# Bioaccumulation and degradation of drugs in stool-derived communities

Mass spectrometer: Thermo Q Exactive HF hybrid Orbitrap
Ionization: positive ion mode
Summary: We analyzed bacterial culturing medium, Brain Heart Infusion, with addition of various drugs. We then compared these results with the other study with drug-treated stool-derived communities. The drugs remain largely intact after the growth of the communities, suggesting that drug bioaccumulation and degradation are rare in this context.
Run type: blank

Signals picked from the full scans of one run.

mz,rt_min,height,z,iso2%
206.7213,0.04,3.7e3,-,-
93.5929,0.06,2.7e3,-,-
206.7226,0.11,3.2e3,-,-
206.7229,0.14,3.2e3,-,-
104.9287,0.28,2.5e3,-,-
206.7211,0.30,3.3e3,-,-
130.9666,0.34,9.5e5,-,-
259.8942,0.34,9.2e5,-,-
466.7234,0.34,8.2e5,-,-
462.7273,0.34,7.9e5,-,-
141.9652,0.34,7.2e5,-,-
212.0741,0.34,6.6e5,-,-
368.7939,0.34,6.4e5,-,-
112.9561,0.34,6.1e5,-,-
141.9280,0.34,5.7e5,-,-
142.1227,0.34,5.5e5,-,-
158.1177,0.34,5.5e5,-,-
338.8035,0.34,5.1e5,-,-
300.8975,0.34,4.7e5,-,-
210.0585,0.34,4.6e5,-,-
147.9775,0.34,4.3e5,-,-
163.9907,0.34,3.4e5,-,-
291.8845,0.34,1.0e6,-,-
332.9110,0.34,1.0e6,-,-
100.9324,0.34,9.8e5,-,-
107.0706,0.34,9.0e5,-,-
177.9798,0.34,8.7e5,-,-
95.9738,0.34,8.5e5,-,-
433.8194,0.34,8.4e5,-,-
309.8955,0.34,7.7e5,-,-
400.8455,0.34,7.4e5,-,-
171.1493,0.34,7.3e5,-,-
314.8499,0.34,7.0e5,-,-
114.9644,0.34,6.6e5,-,-
141.9522,0.34,6.5e5,-,-
209.9460,0.34,6.2e5,-,-
163.9650,0.34,5.7e5,-,-
131.9299,0.34,5.7e5,-,-
125.9724,0.34,5.6e5,-,-
355.8761,0.34,5.4e5,-,-
150.0584,0.34,5.4e5,-,-
114.9565,0.34,5.4e5,-,-
98.9618,0.34,5.3e5,-,-
89.0601,0.34,5.3e5,-,-
437.8144,0.34,5.1e5,-,-
120.0657,0.34,5.1e5,-,-
141.9905,0.34,4.8e5,-,-
70.0656,0.34,4.4e5,-,-
96.9616,0.34,4.3e5,-,-
148.0605,0.34,4.3e5,-,-
174.9535,0.34,3.8e5,-,-
137.9878,0.34,3.7e5,-,-
384.8085,0.34,3.6e5,-,-
299.9125,0.34,3.6e5,-,-
76.0398,0.34,3.3e5,-,-
190.9783,0.34,3.2e5,-,-
218.1539,0.34,2.8e5,-,-
136.0216,0.34,2.6e5,-,-
188.9786,0.35,9.2e5,-,-
130.0864,0.35,5.4e5,-,-
313.9289,0.35,4.6e5,-,-
185.9833,0.35,4.5e5,-,-
160.9644,0.35,4.2e5,-,-
135.1017,0.35,3.7e5,-,-
61.0402,0.36,7.1e5,-,-
129.9588,0.36,6.7e5,-,-
183.9847,0.36,4.9e5,-,-
327.0081,0.36,3.8e5,-,-
412.4151,0.36,1.0e6,-,-
158.1541,0.36,6.0e5,-,-
201.9911,0.36,5.6e5,-,-
123.0918,0.36,3.2e5,-,-
351.3257,0.37,9.0e5,-,-
381.3368,0.37,8.9e5,-,-
202.1228,0.37,5.1e5,-,-
442.3890,0.38,7.9e5,-,-
386.3265,0.38,5.8e5,-,-
390.2852,0.38,1.0e6,-,-
416.3005,0.38,1.0e6,-,-
151.1481,0.38,9.9e5,-,-
344.2796,0.38,9.6e5,-,-
474.3063,0.38,9.6e5,-,-
330.1547,0.38,9.4e5,-,-
402.3580,0.38,9.2e5,-,-
488.2856,0.38,9.0e5,-,-
239.2005,0.38,8.7e5,-,-
344.1699,0.38,8.5e5,-,-
414.2849,0.38,8.4e5,-,-
428.3369,0.38,8.4e5,-,-
265.2162,0.38,8.3e5,-,-
586.4322,0.38,8.1e5,-,-
323.2579,0.38,7.9e5,-,-
456.4049,0.38,7.0e5,-,-
430.3529,0.38,6.9e5,-,-
442.3525,0.38,6.8e5,-,-
462.3066,0.39,1.0e6,-,-
444.3321,0.39,9.8e5,-,-
534.3279,0.39,9.7e5,-,-
341.2323,0.39,9.0e5,-,-
165.1638,0.39,8.9e5,-,-
325.1642,0.39,8.9e5,-,-
444.2586,0.39,8.7e5,-,-
353.2683,0.39,8.3e5,-,-
397.3312,0.39,8.3e5,-,-
548.3058,0.39,7.6e5,-,-
235.1690,0.39,6.6e5,-,-
435.2426,0.39,9.4e5,-,-
147.1128,0.39,8.8e5,-,-
460.3267,0.39,7.3e5,-,-
341.2685,0.39,5.8e5,-,-
226.0120,0.40,1.0e6,-,-
175.1189,0.40,8.4e5,-,-
250.1647,0.40,8.3e5,-,-
147.1168,0.40,7.8e5,-,-
313.2735,0.40,7.2e5,-,-
234.1699,0.40,6.8e5,-,-
406.2801,0.41,1.0e6,-,-
267.1956,0.41,1.0e6,-,-
427.2320,0.41,9.6e5,-,-
374.1808,0.41,8.7e5,-,-
504.2807,0.41,8.3e5,-,-
295.1536,0.41,7.1e5,-,-
185.9888,0.41,6.3e5,-,-
355.2115,0.41,1.0e6,-,-
508.2757,0.41,9.8e5,-,-
520.2754,0.41,8.4e5,-,-
339.1802,0.41,8.3e5,-,-
309.1693,0.41,7.5e5,-,-
355.1746,0.41,7.4e5,-,-
329.2322,0.41,7.4e5,-,-
85.0652,0.41,7.3e5,-,-
83.0495,0.41,7.1e5,-,-
157.1223,0.42,1.0e6,-,-
163.1117,0.42,1.0e6,-,-
357.2272,0.42,1.0e6,-,-
329.1583,0.42,9.8e5,-,-
301.2008,0.42,9.5e5,-,-
251.1852,0.42,9.3e5,-,-
285.1332,0.42,9.0e5,-,-
476.2489,0.42,8.4e5,-,-
306.2276,0.42,8.3e5,-,-
387.2011,0.42,8.2e5,-,-
462.2332,0.42,8.1e5,-,-
338.1809,0.42,8.1e5,-,-
264.1443,0.42,7.9e5,-,-
436.2899,0.42,7.5e5,-,-
520.3119,0.42,7.5e5,-,-
438.2335,0.42,7.2e5,-,-
81.0703,0.42,7.2e5,-,-
375.2013,0.42,6.7e5,-,-
265.1434,0.42,6.6e5,-,-
185.0809,0.43,1.0e6,-,-
389.2165,0.43,1.0e6,-,-
303.1800,0.43,9.6e5,-,-
294.1546,0.43,9.2e5,-,-
128.9509,0.43,6.5e5,-,-
410.2749,0.43,7.5e5,-,-
113.1075,0.45,4.7e5,-,-
323.1466,0.45,2.7e5,-,-
210.1964,0.46,4.7e5,-,-
199.9752,0.46,4.6e5,-,-
75.1002,0.46,3.8e5,-,-
97.0400,0.46,2.8e5,-,-
369.1886,0.46,1.8e5,-,-
267.0425,0.47,8.8e5,-,-
371.9462,0.47,7.8e5,-,-
147.1127,0.47,4.9e5,-,-
105.9541,0.47,4.7e5,-,-
318.8865,0.47,4.5e5,-,-
259.0164,0.47,4.5e5,-,-
213.9829,0.47,3.1e5,-,-
244.0266,0.47,3.1e5,-,-
169.0057,0.47,2.9e5,-,-
147.9837,0.47,5.0e5,-,-
268.0266,0.47,3.1e5,-,-
185.1648,0.47,2.3e5,-,-
144.9887,0.47,2.0e5,-,-
173.0008,0.47,1.9e5,-,-
237.0320,0.47,1.6e5,-,-
242.0221,0.48,2.4e5,-,-
196.0168,0.48,2.3e5,-,-
297.1312,0.48,2.1e5,-,-
87.0444,0.49,2.4e5,-,-
115.0948,0.49,1.4e5,-,-
357.9307,0.49,4.1e5,-,-
253.0271,0.49,3.5e5,-,-
353.1573,0.49,2.4e5,-,-
259.1387,0.49,2.4e5,-,-
357.1308,0.49,2.1e5,-,-
172.1332,0.49,2.0e5,-,-
167.0703,0.49,1.7e5,-,-
464.2854,0.49,1.7e5,-,-
139.9981,0.50,2.9e5,-,-
120.0256,0.50,1.8e5,-,-
111.9686,0.51,3.7e5,-,-
160.9726,0.51,2.0e5,-,-
187.9846,0.51,1.8e5,-,-
199.1805,0.51,1.7e5,-,-
90.5074,0.51,1.5e5,-,-
177.1273,0.51,1.4e5,-,-
